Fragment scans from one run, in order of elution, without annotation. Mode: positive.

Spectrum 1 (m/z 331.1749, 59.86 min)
232.970	8
223.093	12
171.126	14
149.076	100
114.049	11
113.133	7
101.973	12
98.941	26
91.049	14
56.991	8

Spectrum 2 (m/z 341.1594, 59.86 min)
325.154	13
324.845	19
323.123	3
98.989	29
92.937	3
91.077	100
75.042	5
72.990	61
56.922	4
54.931	3

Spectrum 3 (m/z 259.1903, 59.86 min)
241.152	55
159.040	52
148.877	31
128.950	64
123.102	35
118.963	35
111.077	100
95.096	40
56.944	60
55.042	36

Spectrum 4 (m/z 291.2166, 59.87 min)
273.153	39
255.231	25
203.061	36
163.104	36
160.959	26
122.982	56
121.115	100
101.011	40
69.038	31
56.986	50

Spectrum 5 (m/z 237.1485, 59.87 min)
219.956	77
161.148	82
137.093	76
121.132	68
107.037	70
105.011	84
95.067	91
93.048	100
58.983	87
56.981	95

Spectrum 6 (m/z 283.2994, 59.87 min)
269.032	4
142.033	100
97.055	4
88.076	37
85.082	3
83.113	4
69.036	4
56.983	7
55.005	10

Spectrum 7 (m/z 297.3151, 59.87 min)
282.999	21
228.960	18
227.054	100
226.146	23
225.019	33
97.060	12
90.954	25
83.031	13
69.022	13
57.016	27

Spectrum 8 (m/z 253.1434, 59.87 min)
197.119	92
178.952	26
141.013	58
109.022	19
99.075	100
96.988	22
95.107	30
85.014	33
68.930	19
56.959	54

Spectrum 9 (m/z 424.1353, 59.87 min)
405.945	14
394.670	11
388.012	8
377.664	8
354.303	7
352.279	16
347.992	7
255.721	9
141.975	8
99.102	100

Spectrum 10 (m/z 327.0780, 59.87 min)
239.094	100
234.269	5
233.836	7
230.107	5
225.103	42
221.087	97
98.913	17
90.984	7
72.991	6
57.057	4

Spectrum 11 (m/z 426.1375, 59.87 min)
409.160	31
398.293	23
349.065	38
346.206	44
333.995	24
317.146	24
270.964	44
228.853	100
210.145	32
100.988	73

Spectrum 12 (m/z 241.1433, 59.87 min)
222.944	36
213.199	39
185.165	36
110.962	29
105.015	34
97.009	35
95.071	30
69.043	66
56.947	100
55.007	50

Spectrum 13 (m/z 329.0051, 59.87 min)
277.114	7
267.246	7
241.036	23
226.954	7
223.074	27
154.950	6
148.995	57
99.008	39
90.976	100
57.037	5

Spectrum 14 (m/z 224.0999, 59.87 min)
209.978	17
178.067	21
168.206	19
150.027	100
148.988	40
142.156	17
139.938	21
100.114	18
91.086	19
73.985	24

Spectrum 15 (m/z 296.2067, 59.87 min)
228.010	16
226.922	15
225.980	100
225.029	51
92.071	12
91.055	24
87.026	9
74.007	6
72.989	24
58.919	8

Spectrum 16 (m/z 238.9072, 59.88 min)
221.013	100
133.108	10
123.052	21
105.057	46
90.954	72
89.012	25
73.016	40
58.952	11
56.989	14
44.910	53

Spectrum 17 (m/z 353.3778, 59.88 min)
125.123	39
110.911	35
109.061	45
101.027	35
99.968	43
99.021	84
83.059	48
71.016	43
68.965	34
56.963	100

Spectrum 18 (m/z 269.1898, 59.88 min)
99.011	100
97.120	4
95.056	3
85.053	3
83.048	7
81.080	5
71.056	8
68.967	6
56.972	13
54.922	33

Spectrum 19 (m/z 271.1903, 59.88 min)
253.101	63
142.080	100
121.093	56
109.110	74
97.105	62
88.104	97
70.933	60
69.025	56
57.000	98
54.973	79

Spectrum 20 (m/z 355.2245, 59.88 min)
303.072	4
285.015	100
268.991	14
91.079	70
72.975	74
71.056	3

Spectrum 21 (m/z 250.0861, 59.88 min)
232.096	86
203.877	52
162.102	69
160.979	66
101.134	100
90.934	48
81.055	80
79.010	47
58.929	57
56.944	65

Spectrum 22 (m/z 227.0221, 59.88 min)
151.059	6
115.094	15
114.128	13
109.082	7
108.082	47
100.053	100
95.080	5
68.958	22
56.935	6
54.908	13

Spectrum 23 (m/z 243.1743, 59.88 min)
225.100	51
215.096	41
149.148	32
116.937	35
112.931	42
94.990	64
80.922	63
71.060	33
57.082	58
55.023	100

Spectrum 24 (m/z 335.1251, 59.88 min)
317.316	11
316.894	20
241.002	42
193.869	13
163.015	18
149.082	100
135.011	15
121.033	45
85.075	18
56.971	20

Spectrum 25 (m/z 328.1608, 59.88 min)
252.155	5
238.972	100
233.970	11
225.030	34
221.110	81
153.026	5
99.019	23
91.031	13
73.077	9
57.075	4

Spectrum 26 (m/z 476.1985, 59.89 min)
372.120	100
302.092	33
298.062	39
240.058	53
238.949	29
223.226	39
222.038	32
168.975	29
167.061	35
148.971	34

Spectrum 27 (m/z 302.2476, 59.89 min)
213.105	16
162.846	4
141.005	7
123.011	5
112.989	4
107.039	3
102.042	9
99.037	100
83.038	4
69.014	4

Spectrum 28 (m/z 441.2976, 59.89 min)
352.073	36
315.085	4
99.058	100

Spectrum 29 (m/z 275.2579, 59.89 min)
256.961	77
229.185	100
197.105	65
175.000	52
135.130	85
123.087	78
109.135	72
107.069	74
71.047	92
56.976	69

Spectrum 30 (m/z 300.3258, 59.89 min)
283.232	40
282.295	37
247.131	38
123.054	48
111.048	29
88.980	54
86.111	55
85.057	51
83.050	47
56.965	100

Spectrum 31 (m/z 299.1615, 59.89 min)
282.985	42
281.106	100
226.991	20
135.068	17
125.091	21
113.098	16
84.991	25
81.027	26
70.927	16
55.057	17

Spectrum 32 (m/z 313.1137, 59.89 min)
226.058	4
225.061	36
149.912	25
148.967	37
99.013	4
92.036	50
91.044	100
80.994	15
56.995	4
54.948	28

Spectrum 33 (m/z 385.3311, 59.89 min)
298.974	19
295.174	15
239.071	44
226.974	13
224.978	100
221.095	40
166.950	14
149.047	21
91.037	14
72.970	13

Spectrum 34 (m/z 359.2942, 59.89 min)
341.099	8
270.134	11
269.182	5
226.196	4
207.143	6
177.005	6
100.043	45
99.008	100
72.956	5
54.902	6

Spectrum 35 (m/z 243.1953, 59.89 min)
224.998	36
215.055	43
155.064	41
120.971	34
113.040	71
109.052	32
101.998	39
81.062	40
57.074	82
54.912	100

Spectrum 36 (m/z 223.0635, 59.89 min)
209.005	8
197.123	7
146.985	13
104.993	85
95.059	6
81.100	40
79.052	10
68.995	10
56.994	6
54.945	100

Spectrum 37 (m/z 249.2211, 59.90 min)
231.288	30
193.094	100
160.952	66
145.089	18
137.014	23
133.157	24
118.081	33
95.038	18
59.015	31
56.913	27

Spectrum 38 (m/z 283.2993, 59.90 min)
265.846	4
143.085	94
142.090	100
89.083	21
88.098	53
84.000	3
82.997	4
68.966	4
56.969	8
55.900	5

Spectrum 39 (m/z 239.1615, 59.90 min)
222.111	100
158.031	18
111.128	19
109.000	20
92.056	24
91.020	58
72.937	42
56.971	47
54.956	17
44.909	34

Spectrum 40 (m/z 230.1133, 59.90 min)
201.857	53
195.161	66
183.811	53
147.989	71
108.984	100
108.028	87
101.088	69
100.085	92
70.008	52
69.046	65

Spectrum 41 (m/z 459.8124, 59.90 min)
299.983	100
298.889	37
240.041	52
239.092	52
226.229	48
224.988	95
167.046	64
148.933	61
91.027	64
73.058	54

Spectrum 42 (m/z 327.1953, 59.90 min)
309.061	5
250.938	12
232.929	22
229.085	6
215.140	6
175.053	15
152.985	19
98.976	100
95.096	7
56.986	5

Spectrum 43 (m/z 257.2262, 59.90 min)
211.028	32
183.146	30
142.047	38
136.009	37
122.114	26
108.058	77
97.009	24
70.926	26
68.989	27
56.976	100

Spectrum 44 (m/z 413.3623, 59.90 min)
342.901	84
302.309	55
301.167	63
272.100	56
266.326	47
166.837	54
129.045	100
120.929	61
102.054	93
70.921	56

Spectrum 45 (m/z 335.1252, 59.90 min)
307.946	67
291.033	65
289.812	100
281.780	73
232.086	60
224.953	65
149.809	74
120.986	83
88.954	60
56.910	64

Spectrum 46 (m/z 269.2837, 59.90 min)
99.069	100
83.025	4
81.016	3
68.972	4
56.970	8
54.943	33

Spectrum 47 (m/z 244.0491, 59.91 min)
226.097	15
216.041	25
187.983	8
159.891	34
131.919	6
112.050	13
84.925	14
83.003	100
72.918	28
54.968	80

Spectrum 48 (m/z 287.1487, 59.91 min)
171.047	15
162.949	14
161.923	17
160.807	14
111.078	55
99.074	100
72.922	15
69.065	33
56.941	22
54.978	13

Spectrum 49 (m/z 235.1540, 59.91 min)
219.158	5
217.237	6
179.157	100
175.083	8
147.124	3
122.972	8
109.033	5
101.026	5
95.026	6
81.048	4

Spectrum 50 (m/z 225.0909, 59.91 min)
209.178	6
121.058	4
83.068	44
73.000	20
54.974	100

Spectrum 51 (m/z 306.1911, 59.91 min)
164.956	31
163.990	44
143.123	7
112.853	9
111.057	3
100.972	4
99.061	100
72.996	12

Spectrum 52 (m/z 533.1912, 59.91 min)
300.132	27
298.819	43
240.111	82
239.009	56
226.126	45
225.042	62
222.038	62
221.142	100
167.104	38
149.040	25

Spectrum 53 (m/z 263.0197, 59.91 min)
245.166	49
217.019	47
172.975	56
162.060	56
161.022	100
150.927	40
133.000	40
123.119	46
109.146	70
94.947	51

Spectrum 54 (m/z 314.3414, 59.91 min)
225.084	100
153.065	5
149.954	23
149.049	32
99.042	12
92.033	50
91.041	87
81.023	49
56.934	7
54.920	85

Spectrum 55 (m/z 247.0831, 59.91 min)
229.055	23
224.063	100
186.939	19
177.103	21
149.023	19
115.987	20
115.121	21
100.123	29
94.983	19
57.027	23

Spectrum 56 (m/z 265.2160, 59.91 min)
265.213	100
247.203	21
223.010	19
219.148	24
177.076	52
133.137	18
106.985	34
94.973	22
58.966	19
56.974	19

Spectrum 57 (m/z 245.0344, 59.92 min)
222.079	54
221.761	33
217.077	39
204.130	67
162.922	100
160.949	79
144.984	57
99.041	67
84.054	44
54.981	56

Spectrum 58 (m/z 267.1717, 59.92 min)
249.178	88
248.848	100
123.111	49
98.916	64
94.975	46
84.877	100
82.977	39
81.103	37
68.981	44
56.978	85

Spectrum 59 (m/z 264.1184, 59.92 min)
222.016	100
219.898	12
219.263	8
206.151	8
203.935	55
161.913	16
136.129	13
132.843	8
100.971	7
100.055	8

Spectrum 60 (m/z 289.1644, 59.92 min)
271.328	9
270.843	11
229.011	13
201.055	8
148.059	18
121.073	9
107.044	7
99.004	100
91.013	8
80.987	7

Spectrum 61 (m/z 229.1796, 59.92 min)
115.006	6
114.088	10
108.078	6
100.098	100
88.061	4
69.031	13
54.929	4

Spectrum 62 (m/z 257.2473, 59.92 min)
231.148	56
217.020	54
214.971	100
213.061	78
185.134	58
158.961	98
128.995	91
100.971	58
98.938	88
70.923	65

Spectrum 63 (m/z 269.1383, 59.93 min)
173.077	4
158.079	4
100.007	53
99.072	100
88.012	7
83.034	4
71.103	6
69.091	4
56.972	14
54.967	35

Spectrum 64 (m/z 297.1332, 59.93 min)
280.975	15
229.046	23
227.002	100
225.023	32
97.111	12
90.971	32
81.010	20
72.962	24
56.948	22
54.957	53

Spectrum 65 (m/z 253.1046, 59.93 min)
229.066	33
197.031	100
179.059	23
141.040	60
123.022	36
109.068	24
99.046	95
95.092	40
83.064	23
56.896	67

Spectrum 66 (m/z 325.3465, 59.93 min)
149.098	33
121.102	32
111.088	36
108.989	59
97.114	52
86.067	48
85.053	84
83.087	100
70.994	76
69.016	55

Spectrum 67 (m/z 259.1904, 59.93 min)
224.931	8
214.995	12
214.116	12
203.917	11
125.088	10
123.105	13
121.111	13
112.984	100
99.071	12
54.906	41

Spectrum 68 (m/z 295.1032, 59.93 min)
283.959	36
282.126	43
228.173	48
227.870	61
226.948	71
225.978	100
91.060	47
81.029	36
73.015	79
57.050	34

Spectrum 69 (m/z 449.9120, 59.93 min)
432.815	36
431.813	24
355.018	82
323.017	32
320.805	30
213.007	20
210.796	100
208.835	35
173.116	24
98.950	89

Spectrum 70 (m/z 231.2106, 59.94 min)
213.145	64
212.781	66
185.045	100
174.991	69
161.115	68
143.013	71
135.175	70
121.108	96
83.070	79
56.992	96

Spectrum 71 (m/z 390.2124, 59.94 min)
373.056	20
356.956	27
355.156	100
249.164	40
228.175	15
187.065	19
131.046	22
99.057	33
89.070	14
65.002	20

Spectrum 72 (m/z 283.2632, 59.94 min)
209.145	4
143.081	100
142.046	95
123.160	5
89.031	19
88.011	59
85.054	5
71.078	9
69.032	7
54.908	20

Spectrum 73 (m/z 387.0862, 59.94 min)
301.098	29
299.088	18
241.172	29
239.114	28
227.015	100
225.037	47
223.036	30
149.001	23
91.050	19
72.934	22

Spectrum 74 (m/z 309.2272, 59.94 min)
249.229	6
240.038	100
239.061	23
226.172	15
225.816	18
225.114	19
222.126	75
221.055	30
91.094	24
73.079	20

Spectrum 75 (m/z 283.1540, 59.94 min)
283.157	4
142.083	100
88.103	42
56.960	3

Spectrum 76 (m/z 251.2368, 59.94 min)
233.066	12
191.091	4
153.012	9
148.981	29
120.111	8
105.012	5
99.010	24
95.017	8
58.982	100
56.994	11

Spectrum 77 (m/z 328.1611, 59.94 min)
240.160	7
238.991	5
226.162	3
222.041	9
220.976	3
175.016	10
148.954	4
128.983	3
98.969	100

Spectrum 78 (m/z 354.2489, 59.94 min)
336.314	18
103.101	43
102.102	10
101.053	21
94.969	10
89.033	10
86.941	77
72.927	28
58.957	100
56.958	29

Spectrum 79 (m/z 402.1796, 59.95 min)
301.094	38
297.094	60
240.960	66
239.037	27
226.983	100
226.054	20
225.001	55
223.057	48
221.056	20
149.037	21

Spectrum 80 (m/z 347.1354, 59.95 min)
329.025	23
301.190	27
287.158	55
286.816	25
224.059	100
179.075	26
129.115	22
108.030	49
96.979	28
56.914	31

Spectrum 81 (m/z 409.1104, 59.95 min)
381.130	5
345.175	7
323.282	6
271.011	71
238.845	6
228.955	100
207.159	6
132.942	6
90.883	7
57.003	7

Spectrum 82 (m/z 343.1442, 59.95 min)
220.202	27
219.877	18
202.024	21
163.057	100
108.963	17
105.030	63
101.126	27
90.988	45
75.075	18
72.990	57

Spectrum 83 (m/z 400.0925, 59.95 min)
198.910	37
142.912	51
129.050	67
111.128	43
102.029	33
101.124	71
88.093	100
72.092	34
71.037	35
56.940	49

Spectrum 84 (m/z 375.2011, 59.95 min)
356.854	38
315.019	38
287.953	28
287.055	69
251.873	39
238.960	40
175.039	41
132.909	32
99.041	100
91.008	44

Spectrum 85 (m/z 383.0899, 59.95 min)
365.253	55
355.006	69
327.000	100
315.036	75
297.282	61
287.061	63
242.150	100
160.949	66
159.055	70
80.955	58

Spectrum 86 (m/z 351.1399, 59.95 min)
333.188	17
296.855	12
291.129	9
240.956	9
228.035	20
164.897	9
147.062	8
109.075	11
101.007	100
96.920	9

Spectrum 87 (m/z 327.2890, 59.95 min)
250.983	16
233.004	28
229.203	5
215.134	5
175.090	15
153.023	13
99.025	100
95.067	6
71.017	4
57.035	9

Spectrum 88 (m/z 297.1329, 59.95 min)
283.807	24
228.082	100
226.968	61
226.009	20
93.045	21
90.972	20
83.074	17
73.051	24
57.059	28
54.901	27

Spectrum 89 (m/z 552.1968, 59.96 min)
371.187	41
301.000	31
297.143	38
241.034	61
240.040	39
238.973	100
227.093	34
225.046	49
223.062	54
221.088	61

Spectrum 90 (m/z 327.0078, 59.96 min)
310.090	8
252.045	5
238.947	100
234.099	9
226.857	6
224.996	34
221.087	94
98.959	23
91.052	11
72.987	7

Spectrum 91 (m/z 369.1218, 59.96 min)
355.932	33
285.958	100
285.099	32
147.021	41
129.037	88
111.103	62
101.034	47
92.061	25
90.959	70
72.972	69

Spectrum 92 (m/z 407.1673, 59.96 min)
390.156	40
342.693	39
282.980	59
279.199	100
238.020	33
227.268	31
140.992	38
135.074	33
88.916	37
56.919	39

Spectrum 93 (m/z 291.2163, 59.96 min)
274.081	43
232.785	40
177.184	32
134.089	39
107.030	100
97.050	41
88.959	35
81.074	35
59.017	35
56.984	44

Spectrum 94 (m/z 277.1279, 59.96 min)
235.196	100
221.140	22
182.954	8
179.114	8
159.159	25
156.997	27
133.025	11
131.046	8
123.072	8
57.055	28

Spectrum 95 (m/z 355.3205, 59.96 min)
285.068	100
269.017	14
198.984	4
90.981	64
74.969	4
72.976	60
56.984	4

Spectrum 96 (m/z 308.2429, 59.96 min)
291.105	35
248.186	14
214.004	17
136.035	12
122.113	26
121.022	32
115.070	19
101.107	100
73.013	35
58.956	34

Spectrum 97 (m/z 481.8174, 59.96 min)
464.343	26
443.916	37
438.220	20
425.778	100
413.501	24
408.255	21
407.943	20
325.912	16
294.892	22
268.112	20

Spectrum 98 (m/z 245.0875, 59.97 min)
222.084	92
217.110	44
204.031	64
162.957	100
160.960	52
144.957	62
99.003	45
84.103	23
83.083	37
54.939	36

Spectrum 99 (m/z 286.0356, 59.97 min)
270.139	28
219.121	80
218.756	28
162.973	71
160.877	77
160.016	33
145.003	100
98.053	25
84.986	46
56.904	61

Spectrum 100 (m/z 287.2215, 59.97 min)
217.925	19
175.064	23
161.946	34
111.097	46
99.059	100
97.094	21
72.929	19
69.083	65
62.902	20
54.933	32

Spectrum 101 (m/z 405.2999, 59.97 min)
301.868	40
298.054	87
240.084	53
228.149	50
227.016	78
224.931	43
224.051	39
149.013	100
70.957	82
57.030	53

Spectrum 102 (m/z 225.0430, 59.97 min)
209.077	9
123.081	3
121.074	3
109.057	3
73.023	19
56.984	3
54.997	100

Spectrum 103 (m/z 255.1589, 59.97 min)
195.135	34
141.966	31
111.107	35
98.997	32
97.101	45
95.099	30
83.104	47
71.006	34
68.991	47
57.005	100

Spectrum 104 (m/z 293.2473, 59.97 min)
275.224	12
209.239	9
148.972	12
123.074	12
111.106	8
101.077	100
95.063	10
81.063	6
58.930	22
57.021	6

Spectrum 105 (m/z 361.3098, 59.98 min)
343.066	55
325.291	36
185.058	64
173.013	33
163.967	54
163.089	38
142.078	36
128.945	100
107.082	45
95.089	43

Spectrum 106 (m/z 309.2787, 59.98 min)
273.166	4
123.058	4
117.059	3
109.038	4
101.112	3
85.067	3
58.964	100
56.972	13

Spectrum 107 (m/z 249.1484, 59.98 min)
193.186	96
189.101	23
161.076	100
159.082	14
145.011	16
133.006	24
123.153	22
118.112	58
58.910	39
56.961	60

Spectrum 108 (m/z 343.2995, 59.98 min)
325.109	14
220.072	32
162.952	100
105.075	51
101.049	15
98.993	17
93.118	14
91.087	34
73.021	13
56.999	18

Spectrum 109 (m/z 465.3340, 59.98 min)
431.239	36
392.944	31
363.013	85
362.076	50
360.884	27
317.062	24
263.980	31
223.245	100
178.992	61
134.937	28

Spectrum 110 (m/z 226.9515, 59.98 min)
209.138	7
123.101	4
121.034	3
95.102	3
83.101	49
73.074	20
54.927	100

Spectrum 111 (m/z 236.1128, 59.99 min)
219.027	100
190.015	7
180.054	32
179.110	13
140.998	38
105.013	10
103.983	15
95.042	30
57.985	14
56.911	32

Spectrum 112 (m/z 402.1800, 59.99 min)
302.147	62
296.964	58
240.012	59
227.925	94
227.014	100
225.859	65
223.211	48
222.036	62
149.042	78
71.000	61

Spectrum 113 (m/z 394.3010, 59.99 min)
394.303	100
349.054	13
296.984	7
281.058	8
253.042	11
225.234	6
194.997	7
165.098	11
149.109	9
120.104	13

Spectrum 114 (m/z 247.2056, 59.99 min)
229.173	36
223.992	100
219.066	54
200.974	29
189.014	39
149.037	40
123.110	39
121.030	30
119.132	32
69.000	35

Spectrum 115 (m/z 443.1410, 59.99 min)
315.282	4
240.016	3
203.064	100
185.088	26
139.059	12
121.144	4
71.081	12
56.969	5

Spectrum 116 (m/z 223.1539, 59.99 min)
209.052	6
177.014	6
148.977	100
121.119	4
109.104	3
93.035	12
91.013	15
74.943	6
73.007	19
44.910	3

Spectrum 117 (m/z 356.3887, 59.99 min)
285.946	100
285.055	27
161.176	17
114.040	23
92.089	18
90.991	75
74.032	14
73.035	38
71.080	14
56.991	42

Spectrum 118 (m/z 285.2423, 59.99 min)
268.901	66
215.995	46
159.979	43
143.988	72
143.098	62
141.960	44
98.998	100
85.060	43
62.902	50
57.017	69

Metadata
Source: Homo sapiens
Instrument: Orbitrap Eclipse
Preparation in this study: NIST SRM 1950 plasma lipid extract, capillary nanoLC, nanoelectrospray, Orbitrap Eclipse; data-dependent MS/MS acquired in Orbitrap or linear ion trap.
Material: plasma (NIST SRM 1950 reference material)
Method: MS/MS in quadrupole linear ion trap
Project: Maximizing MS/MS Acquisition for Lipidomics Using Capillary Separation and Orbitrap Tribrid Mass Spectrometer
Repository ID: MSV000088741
